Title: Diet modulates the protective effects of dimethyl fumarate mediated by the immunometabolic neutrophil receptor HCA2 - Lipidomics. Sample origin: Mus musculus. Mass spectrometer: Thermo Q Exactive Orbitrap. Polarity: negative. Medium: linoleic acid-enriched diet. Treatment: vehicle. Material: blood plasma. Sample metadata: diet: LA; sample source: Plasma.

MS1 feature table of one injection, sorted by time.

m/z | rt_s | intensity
870.709 | 1052 | 8.9e5
824.703 | 1052 | 3.2e5
887.695 | 1052 | 9.1e4
852.615 | 1052 | 8.5e4
862.677 | 1052 | 5.9e4
902.734 | 1052 | 4.8e4
988.590 | 1052 | 4.1e4
920.603 | 1052 | 4.0e4
510.884 | 1054 | 2.2e5
1191.786 | 1054 | 1.2e5
902.689 | 1054 | 8.9e4
940.705 | 1054 | 8.0e4
524.899 | 1054 | 7.0e4
818.632 | 1054 | 6.5e4
1056.577 | 1054 | 4.3e4
1213.768 | 1054 | 4.0e4
361.165 | 1057 | 7.4e5
452.925 | 1057 | 4.4e5
534.928 | 1057 | 3.8e5
1028.734 | 1057 | 2.3e5
378.155 | 1057 | 2.0e5
316.949 | 1057 | 1.9e5
293.177 | 1057 | 1.8e5
325.185 | 1057 | 1.7e5
678.644 | 1057 | 1.7e5
384.937 | 1057 | 1.7e5
466.940 | 1057 | 1.6e5
812.657 | 1057 | 1.4e5
1123.788 | 1057 | 1.3e5
1096.721 | 1057 | 1.2e5
1164.709 | 1057 | 1.1e5
311.170 | 1057 | 1.1e5
766.697 | 1057 | 1.1e5
315.043 | 1057 | 8.7e4
496.951 | 1057 | 8.2e4
1232.694 | 1057 | 8.2e4
1300.683 | 1057 | 8.1e4
582.883 | 1057 | 7.6e4
512.880 | 1057 | 6.3e4
442.896 | 1057 | 6.3e4
